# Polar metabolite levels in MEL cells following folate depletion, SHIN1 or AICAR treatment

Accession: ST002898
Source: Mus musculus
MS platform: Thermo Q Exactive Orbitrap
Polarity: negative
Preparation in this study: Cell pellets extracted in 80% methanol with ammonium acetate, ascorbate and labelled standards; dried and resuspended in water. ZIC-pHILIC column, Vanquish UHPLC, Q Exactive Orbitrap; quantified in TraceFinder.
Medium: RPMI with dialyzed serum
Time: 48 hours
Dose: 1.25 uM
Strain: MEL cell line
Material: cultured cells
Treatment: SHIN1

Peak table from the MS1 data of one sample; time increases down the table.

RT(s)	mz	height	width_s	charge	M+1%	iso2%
580	387.031	7.4e4	9	-	-	-
580	127.998	6.2e4	9	-	-	-
582	334.077	9.7e5	11	-	-	-
582	134.047	8.4e5	14	-	-	-
582	108.042	5.6e5	14	-	-	-
582	355.040	3.6e5	9	-	-	-
582	187.024	2.1e5	23	-	-	-
582	244.046	1.8e5	27	-	-	-
582	367.051	1.6e5	9	-	-	-
582	279.036	1.6e5	11	-	-	-
582	328.058	1.3e5	9	-	-	-
582	307.114	1.1e5	9	-	-	-
582	397.130	1.1e5	9	-	-	-
582	281.248	1.1e5	9	-	-	-
582	293.032	9.9e4	9	-	-	-
582	198.954	9.2e4	16	-	-	-
582	272.088	7.4e4	11	-	-	-
582	72.009	7.2e4	9	-	-	-
582	201.040	6.3e4	9	-	-	-
584	248.058	6.7e5	9	-	-	-
584	348.057	4.6e5	14	1	14	-
584	337.062	3.2e5	11	-	-	-
584	130.998	2.5e5	64	-	-	-
584	155.994	2.2e5	25	-	-	-
584	247.061	1.7e5	9	-	-	-
584	338.073	1.5e5	18	-	-	-
584	217.035	1.4e5	11	-	-	-
584	77.028	1.3e5	9	-	-	-
584	287.040	1.2e5	11	-	-	-
584	124.988	1.1e5	9	-	-	-
584	315.056	1.0e5	9	-	-	-
584	91.022	9.5e4	66	-	-	-
584	142.051	9.1e4	14	-	-	-
587	323.062	8.2e5	23	-	-	-
587	146.037	7.7e5	11	-	-	-
587	146.035	5.3e5	11	-	-	-
587	317.015	5.2e5	34	-	-	-
587	145.997	3.8e5	14	-	-	-
587	146.033	3.5e5	11	-	-	-
587	110.985	3.4e5	11	-	-	-
587	235.045	2.8e5	14	-	-	-
587	314.051	2.6e5	11	-	-	-
587	331.055	2.6e5	11	-	-	-
587	288.036	2.4e5	21	-	-	-
587	326.072	2.3e5	14	-	-	-
587	315.035	2.3e5	18	-	-	-
587	321.046	2.2e5	16	-	-	-
587	313.067	2.1e5	14	-	-	-
587	288.072	2.0e5	30	-	-	-
587	423.029	2.0e5	16	-	-	-
587	276.072	1.9e5	18	-	-	-
587	335.062	1.9e5	21	-	-	-
587	261.025	1.8e5	32	-	-	-
587	305.032	1.6e5	11	-	-	-
587	159.029	1.6e5	9	-	-	-
587	289.020	1.4e5	21	-	-	-
587	285.024	1.4e5	16	-	-	-
587	258.061	1.4e5	16	-	-	-
587	186.040	1.1e5	7	-	-	-
587	330.046	9.1e4	11	-	-	-
587	375.068	6.9e4	11	-	-	-
589	315.068	7.1e5	14	-	-	-
589	186.025	4.9e5	16	-	-	-
589	154.998	4.6e5	66	-	-	-
589	78.959	3.3e5	11	-	-	-
589	353.072	3.0e5	14	-	-	-
589	260.040	2.8e5	18	-	-	-
589	409.098	2.8e5	18	-	-	-
589	201.051	2.6e5	16	-	-	-
589	232.082	2.4e5	11	-	-	-
589	290.069	2.3e5	9	-	-	-
589	416.083	2.1e5	11	-	-	-
589	335.073	1.9e5	11	-	-	-
589	107.066	1.9e5	11	-	-	-
589	293.098	1.9e5	9	-	-	-
589	331.046	1.8e5	14	-	-	-
589	157.014	1.8e5	14	-	-	-
589	346.058	1.7e5	11	-	-	-
589	172.061	1.6e5	14	-	-	-
589	308.062	1.6e5	16	-	-	-
589	228.051	1.6e5	16	-	-	-
589	130.087	1.5e5	32	-	-	-
589	310.020	1.3e5	21	-	-	-
589	103.999	1.2e5	66	-	-	-
589	307.067	1.2e5	14	-	-	-
589	170.009	1.1e5	21	-	-	-
589	218.030	1.1e5	21	-	-	-
589	91.720	9.8e4	9	-	-	-
589	513.054	6.9e4	15	-	-	-
591	202.035	7.1e5	18	-	-	-
591	320.062	5.3e5	23	-	-	-
591	128.041	3.6e5	9	-	-	-
591	146.000	3.3e5	9	-	-	-
591	476.164	2.7e5	9	-	-	-
591	379.051	2.3e5	16	-	-	-
591	184.001	2.3e5	18	-	-	-
591	221.030	1.8e5	18	-	-	-
591	498.147	1.8e5	9	-	-	-
591	262.056	1.7e5	21	-	-	-
591	265.056	1.6e5	23	-	-	-
591	306.055	1.4e5	18	-	-	-
591	324.065	1.3e5	18	-	-	-
591	432.078	9.9e4	14	-	-	-
591	128.073	9.7e4	11	-	-	-
591	263.040	9.2e4	14	-	-	-
591	392.083	6.9e4	27	-	-	-
591	112.999	6.6e4	11	-	-	-
594	122.985	5.6e5	14	-	-	-
594	351.056	4.9e5	18	1	19	-
594	218.066	4.8e5	11	-	-	-
594	168.043	3.6e5	14	-	-	-
594	512.051	3.4e5	14	-	-	-
594	114.056	3.3e5	80	-	-	-
594	290.051	3.1e5	30	-	-	-
594	339.057	3.1e5	11	-	-	-
594	346.041	2.7e5	16	-	-	-
594	351.093	2.5e5	9	-	-	-
594	247.045	2.2e5	25	-	-	-
594	129.032	2.0e5	14	-	-	-
594	167.035	1.7e5	9	-	-	-
594	300.072	1.7e5	25	-	-	-
594	202.003	1.6e5	16	-	-	-
594	272.041	1.6e5	37	-	-	-
594	232.046	1.6e5	14	-	-	-
594	203.535	1.2e5	14	-	-	-
594	216.051	1.1e5	11	-	-	-
594	123.993	7.9e4	9	-	-	-
594	511.055	7.7e4	16	-	-	-
596	301.065	6.5e5	9	-	-	-
596	267.072	6.0e5	16	-	-	-
596	152.011	3.2e5	16	-	-	-
596	343.091	3.1e5	11	-	-	-
596	200.020	2.9e5	30	-	-	-
596	118.998	1.9e5	69	-	-	-
596	319.086	1.9e5	30	-	-	-
596	95.962	1.8e5	14	-	-	-
596	201.040	1.7e5	11	-	-	-
596	271.057	1.2e5	7	-	-	-
596	100.040	1.2e5	30	-	-	-
596	190.035	1.1e5	14	-	-	-
596	334.058	1.1e5	18	-	-	-
596	363.057	1.1e5	11	-	-	-
596	124.988	1.0e5	21	-	-	-
596	422.111	9.2e4	9	-	-	-
596	162.012	8.0e4	39	-	-	-
596	242.030	7.9e4	14	-	-	-
598	261.072	7.1e5	14	1	10	-
598	277.056	6.9e5	34	-	-	-
598	300.036	6.3e5	18	-	-	-
598	132.034	4.2e5	9	-	-	-
598	315.096	4.1e5	9	-	-	-
598	334.125	3.4e5	14	-	-	-
598	558.064	1.7e5	11	-	-	-
598	264.072	1.6e5	14	-	-	-
598	260.077	1.3e5	16	-	-	-
598	312.057	1.2e5	9	-	-	-
598	230.030	1.1e5	11	-	-	-
598	126.019	9.1e4	48	-	-	-
598	215.019	7.7e4	21	-	-	-
598	280.067	7.7e4	14	-	-	-
600	287.049	5.8e5	9	-	-	-
600	363.073	4.2e5	14	-	-	-
600	334.046	2.8e5	16	-	-	-
600	133.027	2.4e5	11	-	-	-
600	199.024	2.2e5	23	-	-	-
600	172.010	2.1e5	11	-	-	-
600	249.025	2.0e5	14	-	-	-
600	272.053	1.5e5	14	-	-	-
600	197.009	1.4e5	25	-	-	-
600	466.101	1.3e5	16	-	-	-
600	273.025	1.2e5	18	-	-	-
600	478.100	1.1e5	9	-	-	-
600	136.037	1.1e5	11	-	-	-
600	361.021	1.0e5	11	-	-	-
600	322.058	9.7e4	14	-	-	-
600	184.025	8.2e4	9	-	-	-
600	377.016	7.8e4	9	-	-	-
600	309.046	7.1e4	11	-	-	-
600	283.066	7.0e4	9	-	-	-
600	232.924	6.1e4	9	-	-	-
603	297.036	8.5e5	16	1	14	-
603	336.109	6.6e5	14	-	-	-
603	319.076	5.8e5	11	1	16	-
603	350.053	3.6e5	21	-	-	-
603	171.006	3.0e5	11	-	-	-
603	347.122	2.5e5	16	-	-	-
603	352.069	1.6e5	16	-	-	-
603	419.046	1.5e5	14	-	-	-
603	495.127	1.1e5	11	-	-	-
603	522.090	9.7e4	16	-	-	-
603	233.030	6.1e4	11	-	-	-
605	329.120	3.2e5	11	-	-	-
605	382.079	2.4e5	23	-	-	-
605	110.024	2.1e5	46	-	-	-
605	278.051	1.6e5	16	-	-	-
605	212.020	1.5e5	18	-	-	-
605	190.052	1.5e5	18	-	-	-
605	448.103	1.5e5	9	-	-	-
605	319.030	1.4e5	16	-	-	-
605	240.014	1.1e5	16	-	-	-
